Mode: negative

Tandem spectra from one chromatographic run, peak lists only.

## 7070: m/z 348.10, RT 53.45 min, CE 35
207.02 100
208.01 13
209.11 1
290.88 26
291.98 2
292.97 3
304.01 100
305.01 18
305.90 1

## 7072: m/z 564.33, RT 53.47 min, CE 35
495.07 1
495.95 2
496.84 1
504.20 100
505.30 27
516.77 2
517.77 2

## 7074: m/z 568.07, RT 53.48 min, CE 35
206.90 24
219.02 4
303.97 15
326.81 3
347.84 100
416.12 3
433.01 3
498.66 4
500.58 4
504.19 3
506.21 16
507.28 4
520.79 3
521.69 4

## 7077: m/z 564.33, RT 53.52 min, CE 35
494.94 1
496.73 1
504.17 100
505.27 29
516.93 3
517.64 1
519.12 1

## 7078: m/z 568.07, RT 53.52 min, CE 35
206.97 31
283.19 5
304.08 19
322.83 3
325.02 3
347.92 100
498.75 5
499.73 4
500.69 5
504.38 6
505.47 4
506.19 19
507.23 9
508.77 7

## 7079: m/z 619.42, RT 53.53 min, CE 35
438.01 47
482.40 23
483.54 52
534.52 18
538.11 22
546.09 16
550.85 50
551.97 87
558.03 14
558.65 14
572.71 100
573.68 44
575.20 21
592.00 14

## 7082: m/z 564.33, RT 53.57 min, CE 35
465.03 1
495.86 1
504.19 100
505.17 25
517.17 3
519.24 1

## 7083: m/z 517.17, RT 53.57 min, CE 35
150.89 2
174.98 4
270.96 100
272.00 10
294.98 32
296.02 6
313.09 8
325.12 8
396.87 4
447.85 3
448.80 2
458.83 2
469.95 4
499.00 2

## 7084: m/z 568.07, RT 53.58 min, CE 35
207.07 18
283.17 3
304.03 17
325.12 4
347.97 100
349.01 7
432.61 5
500.77 6
505.14 3
506.12 15
507.15 4
520.84 7
521.84 6
522.80 3

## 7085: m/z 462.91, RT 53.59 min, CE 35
160.93 4
162.91 2
207.89 1
218.95 5
219.92 2
220.91 6
394.95 4
402.79 2
403.96 16
404.77 100
405.89 13
415.78 4
417.05 3
444.47 1

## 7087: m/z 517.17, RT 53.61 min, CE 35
150.88 4
175.02 3
271.01 100
271.93 11
294.98 37
296.02 8
313.03 7
325.07 5
326.08 2
397.01 5
447.63 2
458.55 2
469.99 4
499.17 2

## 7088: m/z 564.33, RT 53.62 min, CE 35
494.69 1
504.18 100
505.23 27
517.07 1
518.02 1

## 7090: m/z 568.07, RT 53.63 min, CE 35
207.07 18
218.96 3
304.04 12
304.94 2
324.89 4
347.92 100
407.07 3
499.63 2
500.60 5
504.28 2
506.10 25
508.48 2
521.12 10
521.86 8

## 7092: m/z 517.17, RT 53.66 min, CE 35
151.06 3
175.02 6
205.06 1
270.97 100
271.99 11
295.04 38
296.09 6
313.02 7
314.19 2
325.07 4
397.11 5
447.55 1
449.72 1
469.85 4

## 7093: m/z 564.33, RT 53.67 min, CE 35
496.76 2
504.24 100
505.22 25
516.54 2
517.44 2
518.21 2

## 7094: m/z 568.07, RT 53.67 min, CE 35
207.01 20
218.93 2
282.83 5
304.12 16
347.82 100
348.90 3
430.66 4
498.71 5
500.89 3
504.23 3
506.33 22
508.60 6
522.06 4
523.13 3

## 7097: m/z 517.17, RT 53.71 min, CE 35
151.01 3
175.04 4
271.03 100
272.10 12
295.08 37
296.10 6
313.13 8
313.97 1
325.11 6
396.98 7
458.94 1
469.96 3
471.96 2
499.06 3

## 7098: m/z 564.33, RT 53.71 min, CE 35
504.22 100
505.23 24
517.20 2

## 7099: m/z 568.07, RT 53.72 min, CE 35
207.09 23
304.04 21
347.38 15
348.02 100
484.22 3
498.76 5
500.79 6
505.63 7
506.37 16
507.22 5
510.80 5
521.03 5
521.94 5
537.75 3

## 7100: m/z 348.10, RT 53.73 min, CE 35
206.98 100
208.03 11
280.92 1
290.82 27
291.89 2
292.90 3
304.04 98
305.07 19
306.08 1
320.94 1

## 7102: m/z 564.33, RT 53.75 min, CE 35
494.86 2
496.79 1
504.16 100
505.18 22
517.13 2
518.26 2

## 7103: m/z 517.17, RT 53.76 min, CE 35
151.07 3
175.07 3
270.95 100
272.01 7
295.10 35
296.05 3
313.08 6
325.14 3
396.91 3
447.89 2
448.69 2
458.64 2
470.01 4
471.01 2

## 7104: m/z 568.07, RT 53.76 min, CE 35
206.99 14
219.01 3
283.10 5
304.06 18
325.01 6
347.78 100
431.99 3
499.90 4
500.73 2
504.26 4
506.18 23
521.20 4
521.92 5
522.60 4

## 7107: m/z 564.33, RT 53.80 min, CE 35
494.63 2
504.18 100
505.24 26
516.82 1

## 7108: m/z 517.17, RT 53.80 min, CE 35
151.02 4
174.97 3
271.03 100
272.04 10
295.06 26
296.02 6
312.98 4
397.00 2
448.10 4
458.96 4
470.09 10
471.26 6
472.01 2
498.82 3

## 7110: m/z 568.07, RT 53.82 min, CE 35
207.09 30
282.87 4
304.19 11
347.80 100
348.78 8
432.53 5
483.43 3
497.89 3
500.76 4
505.42 10
506.30 27
507.08 6
521.60 14
522.38 3

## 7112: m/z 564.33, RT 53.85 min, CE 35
494.61 1
504.18 100
505.20 21

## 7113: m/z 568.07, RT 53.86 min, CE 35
207.05 18
283.07 4
304.04 12
347.77 100
348.90 8
415.60 2
432.94 2
498.43 6
499.65 6
500.61 7
505.25 3
506.37 24
507.11 4
521.86 7

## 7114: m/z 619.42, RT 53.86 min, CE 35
432.11 18
458.31 16
462.85 39
482.61 26
484.23 32
549.56 27
551.64 100
552.77 24
571.63 20
573.19 96
573.93 89
574.57 18
578.96 19
601.39 74

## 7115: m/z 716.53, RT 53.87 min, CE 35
253.18 5
255.19 34
281.24 100
282.28 5
452.20 12
473.17 5
581.19 5
649.15 23
656.72 9
667.28 5
669.34 7
671.10 78
672.13 26
672.94 5

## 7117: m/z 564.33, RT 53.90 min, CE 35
504.17 100
505.26 27

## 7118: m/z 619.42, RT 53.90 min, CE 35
210.63 47
270.88 46
352.89 67
440.46 42
482.90 96
483.84 54
484.56 75
537.09 91
550.82 48
552.34 100
571.62 73
573.14 91
574.46 96
602.39 83

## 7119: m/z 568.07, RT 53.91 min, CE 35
206.99 15
218.98 3
304.09 15
347.95 100
349.03 5
464.96 2
483.79 2
500.72 2
505.05 4
506.23 30
507.44 4
508.67 4
520.85 2
521.82 13

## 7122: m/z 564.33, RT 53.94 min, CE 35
504.22 100
505.28 28
516.72 1
517.79 1

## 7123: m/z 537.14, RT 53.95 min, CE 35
174.95 3
271.01 100
272.01 12
294.95 33
296.06 6
313.19 5
324.98 3
417.03 4
467.86 2
468.84 1
469.85 2
493.86 1
519.08 2

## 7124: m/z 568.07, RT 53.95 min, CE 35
207.11 18
218.95 5
304.01 25
305.01 4
347.80 100
499.90 3
504.16 3
505.19 7
506.24 28
507.11 4
508.65 6
510.82 5
522.49 4
524.13 3

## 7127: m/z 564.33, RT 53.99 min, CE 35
504.20 100
505.16 21
517.63 2

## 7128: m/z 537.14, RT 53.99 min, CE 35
175.03 3
177.10 2
270.99 100
271.97 9
295.03 32
296.00 8
313.00 6
325.02 4
415.05 2
416.96 6
467.88 2
468.89 2
491.05 1
518.85 3

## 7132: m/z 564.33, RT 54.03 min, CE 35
494.66 2
496.90 1
504.20 100
505.21 23

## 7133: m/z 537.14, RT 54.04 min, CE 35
174.90 4
270.98 100
272.00 12
295.08 36
296.13 5
313.11 7
325.12 3
400.49 1
416.86 2
467.87 3
489.83 2
491.79 2
518.83 2
519.83 1

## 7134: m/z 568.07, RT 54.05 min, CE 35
207.03 16
219.06 5
304.05 13
324.88 2
347.88 100
499.89 4
505.09 2
506.12 31
507.05 2
508.71 2
510.76 4
520.98 3
522.32 2
548.60 3

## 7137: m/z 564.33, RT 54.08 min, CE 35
504.15 100
505.20 24

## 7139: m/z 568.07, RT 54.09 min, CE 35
206.97 13
218.98 2
304.01 14
347.81 100
348.71 4
430.71 2
500.92 4
505.11 3
506.16 22
507.22 4
510.79 2
520.96 3
522.03 4
522.88 2

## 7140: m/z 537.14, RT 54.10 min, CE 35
271.06 100
272.07 9
295.08 36
296.17 3
312.94 5
324.97 3
416.94 7
445.73 3
467.76 14
468.75 8
489.93 3
491.17 2
494.78 6
519.11 8

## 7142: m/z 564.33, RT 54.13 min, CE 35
504.16 100
505.19 21

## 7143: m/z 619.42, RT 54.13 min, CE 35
352.98 20
411.87 26
464.83 29
482.45 37
508.87 25
534.88 25
538.76 18
550.84 18
551.78 73
552.67 32
555.46 22
571.82 52
573.57 100
600.70 25

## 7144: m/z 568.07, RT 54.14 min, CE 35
207.02 16
303.95 13
324.75 4
347.84 100
348.89 4
500.94 4
504.76 6
506.15 37
507.09 7
508.32 4
510.97 4
520.68 4
521.79 9
523.41 4

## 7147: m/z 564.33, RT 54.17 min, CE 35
504.18 100
505.17 23

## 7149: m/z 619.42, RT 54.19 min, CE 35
293.44 29
353.09 64
378.99 57
381.04 29
459.35 50
483.35 51
536.45 39
550.68 100
551.78 33
560.27 31
562.79 42
572.97 51
573.74 96
600.77 40

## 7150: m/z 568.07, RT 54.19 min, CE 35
206.91 15
304.10 20
347.92 100
348.97 3
498.72 5
500.54 3
504.36 3
505.56 7
506.36 26
507.42 8
508.28 2
510.99 2
520.36 3
521.87 7

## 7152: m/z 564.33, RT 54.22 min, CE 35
504.19 100
505.19 22
516.70 1

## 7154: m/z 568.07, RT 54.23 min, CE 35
207.01 20
218.91 4
304.02 9
347.84 100
349.02 4
432.38 2
498.63 3
500.80 3
506.11 37
507.11 3
508.15 3
508.87 3
522.77 3
551.20 3

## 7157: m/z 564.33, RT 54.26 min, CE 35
504.19 100
505.25 26

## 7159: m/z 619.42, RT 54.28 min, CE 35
352.52 14
355.12 23
422.79 9
482.77 19
483.95 13
492.39 12
506.51 20
520.81 10
549.52 8
550.56 9
551.83 38
573.58 100
575.32 9
599.08 12

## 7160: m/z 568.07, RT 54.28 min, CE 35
207.08 16
218.97 4
283.11 4
304.08 22
347.95 100
348.98 5
504.39 5
506.15 42
507.20 14
508.90 5
520.79 4
521.67 5
523.82 3
551.28 3

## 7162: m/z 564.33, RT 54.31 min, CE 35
504.15 100
505.25 23
516.63 1

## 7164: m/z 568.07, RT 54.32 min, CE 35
207.04 13
218.93 5
271.29 3
282.97 7
304.12 12
347.86 100
498.83 6
499.97 3
500.67 3
504.81 5
506.30 52
508.89 3
510.88 5
520.84 5

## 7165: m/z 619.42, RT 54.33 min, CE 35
312.98 28
354.23 28
481.51 49
483.90 39
535.57 47
538.60 30
550.79 32
551.67 50
552.55 50
571.57 60
572.88 56
573.95 100
574.81 29
601.27 37

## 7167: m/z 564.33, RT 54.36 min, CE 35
504.18 100
505.16 22

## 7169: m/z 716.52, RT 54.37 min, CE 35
255.26 33
256.30 8
281.29 100
282.35 10
452.12 9
453.28 7
646.61 6
649.20 17
669.56 6
670.94 42
671.83 11
672.61 7
689.15 6
697.71 9
